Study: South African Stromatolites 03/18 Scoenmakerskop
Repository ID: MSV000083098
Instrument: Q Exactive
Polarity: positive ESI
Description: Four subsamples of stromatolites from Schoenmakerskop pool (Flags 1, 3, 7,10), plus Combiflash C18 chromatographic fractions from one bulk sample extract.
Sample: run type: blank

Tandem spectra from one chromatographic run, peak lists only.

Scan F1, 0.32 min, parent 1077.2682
```
91.057;43
167.056;13
225.043;6
285.009;13
286.011;6
287.007;9
299.061;15
300.063;12
301.060;15
355.070;13
356.071;13
357.069;18
358.070;11
359.031;8
360.029;10
361.026;16
362.026;10
1077.263;100
```

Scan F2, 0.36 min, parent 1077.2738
```
91.057;76
167.056;20
285.009;26
286.009;13
287.007;23
299.061;35
300.063;21
301.060;27
302.059;12
355.071;25
356.071;28
357.068;38
358.069;24
359.030;17
360.030;19
361.027;26
362.028;16
1077.265;100
```

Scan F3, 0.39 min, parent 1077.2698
```
91.057;53
167.055;16
225.044;10
285.009;18
286.009;13
287.008;19
299.062;21
300.062;17
301.060;23
355.070;24
356.071;19
357.068;27
358.069;18
359.029;16
360.030;18
361.027;20
362.029;10
1077.264;100
```

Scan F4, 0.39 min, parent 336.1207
```
90.977;20
158.964;13
226.952;7
308.090;3
336.121;100
```

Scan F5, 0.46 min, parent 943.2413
```
91.058;30
169.053;6
237.080;16
238.081;7
239.077;15
286.011;11
287.009;7
299.061;10
355.071;11
357.070;12
358.065;7
361.028;8
431.086;8
519.030;6
642.744;7
745.135;8
943.243;100
```

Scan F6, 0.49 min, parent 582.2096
```
91.905;9
158.964;10
195.970;81
213.982;7
234.917;6
263.958;100
263.985;12
282.279;8
303.951;11
331.946;71
353.928;15
355.071;11
371.937;8
372.347;7
399.933;17
504.817;7
547.222;8
551.071;6
```

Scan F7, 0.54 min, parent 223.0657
```
91.903;25
122.867;13
144.963;13
223.064;100
```

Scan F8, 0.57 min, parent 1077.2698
```
91.057;56
167.055;19
285.010;22
286.011;15
287.008;13
299.062;25
300.062;16
301.060;26
355.071;27
356.072;20
357.068;28
358.068;18
359.029;16
360.030;16
361.027;28
362.027;10
431.088;11
1077.261;100
```

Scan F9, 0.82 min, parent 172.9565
```
90.903;21
99.003;10
108.914;3
113.964;3
122.019;56
131.930;21
131.975;3
132.004;16
145.035;2
149.941;58
150.014;100
167.951;5
172.957;5
```

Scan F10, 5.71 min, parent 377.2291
```
100.076;14
104.928;3
156.138;100
```

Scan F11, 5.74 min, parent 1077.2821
```
91.057;100
167.056;26
285.009;37
286.010;25
287.005;29
299.061;36
300.063;26
301.060;40
302.060;18
355.071;41
356.071;41
357.068;54
358.067;29
359.029;24
360.030;25
361.027;39
362.026;22
1077.266;62
```

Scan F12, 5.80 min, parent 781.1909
```
91.057;25
91.905;15
93.054;6
169.052;8
285.009;7
286.010;11
287.007;12
299.063;10
300.062;12
301.060;13
302.060;10
355.068;6
356.071;11
357.069;15
358.070;16
359.068;6
361.026;10
781.188;100
```

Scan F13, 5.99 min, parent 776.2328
```
91.057;78
149.045;12
167.056;32
223.064;33
225.043;30
239.095;10
268.978;10
281.051;11
285.010;64
297.083;11
299.062;100
303.020;8
355.070;98
359.029;67
371.101;33
373.079;13
415.036;6
429.089;26
```

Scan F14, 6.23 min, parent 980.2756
```
91.058;51
149.045;14
167.056;49
221.085;11
225.043;30
239.095;61
281.051;10
283.032;5
285.009;19
295.104;5
299.062;100
344.978;13
355.070;37
359.029;57
415.036;15
418.997;7
429.090;27
503.106;7
```

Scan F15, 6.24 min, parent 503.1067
```
91.057;25
114.074;2
149.045;20
167.056;62
190.071;2
221.085;3
239.095;12
281.050;11
283.030;7
299.062;100
344.977;28
359.029;13
415.036;15
```

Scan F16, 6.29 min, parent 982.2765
```
91.058;82
149.045;23
167.056;59
225.043;48
239.095;67
240.096;15
285.009;28
299.062;100
300.062;35
301.060;28
344.978;14
355.069;42
356.071;17
357.067;15
359.029;58
360.028;21
361.026;25
429.089;20
```

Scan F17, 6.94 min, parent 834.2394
```
91.057;96
149.045;18
167.056;56
221.084;16
225.043;32
239.095;73
240.096;22
241.092;17
285.009;45
287.007;17
299.062;100
300.062;37
301.059;46
355.070;87
356.071;47
357.068;64
359.029;26
361.027;19
```

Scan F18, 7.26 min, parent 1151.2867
```
91.057;69
167.056;22
285.010;25
286.010;15
287.008;25
299.061;33
300.062;26
301.061;29
355.069;30
356.072;32
357.067;42
358.068;17
359.028;30
360.027;13
361.026;28
362.025;14
431.087;13
1151.281;100
```

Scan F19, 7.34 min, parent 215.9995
```
87.977;100
89.070;2
111.131;2
114.951;2
121.101;2
123.080;4
149.810;2
157.160;2
173.989;64
175.035;5
199.229;3
```

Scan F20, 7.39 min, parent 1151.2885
```
91.057;100
167.056;17
285.009;29
286.010;17
287.007;22
299.061;43
300.061;22
301.060;34
355.069;39
356.070;35
357.069;42
358.069;29
359.028;31
360.031;31
361.026;43
372.100;15
431.087;18
1151.284;86
```

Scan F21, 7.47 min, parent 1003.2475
```
91.058;17
91.905;12
93.054;4
286.011;4
287.009;6
301.059;6
302.063;4
355.068;4
356.073;7
357.068;13
358.070;6
359.029;6
360.034;4
361.028;6
362.027;5
521.103;4
592.447;5
1003.247;100
```

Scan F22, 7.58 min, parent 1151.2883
```
91.057;80
167.056;24
223.064;12
285.009;39
286.012;15
287.007;24
299.063;24
300.062;22
301.060;22
355.069;27
356.071;24
357.068;35
358.069;19
359.030;16
360.030;23
361.028;29
362.026;17
1151.281;100
```

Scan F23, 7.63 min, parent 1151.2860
```
91.057;87
93.054;13
167.055;23
223.064;12
225.043;11
285.011;27
287.007;28
299.062;18
300.063;18
301.059;27
355.070;25
356.070;37
357.068;33
358.069;13
359.029;24
360.028;14
361.025;25
1151.286;100
```

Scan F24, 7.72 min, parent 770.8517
```
90.977;30
158.964;40
226.952;100
294.938;5
362.927;25
430.914;12
```

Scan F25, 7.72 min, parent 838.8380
```
90.977;24
158.964;38
216.924;3
226.952;100
294.939;5
362.927;30
430.915;25
456.917;2
498.904;2
```

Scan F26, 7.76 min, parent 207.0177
```
115.964;100
116.972;6
133.975;40
142.975;2
148.087;3
156.991;8
165.114;5
165.991;8
184.002;14
207.018;2
```
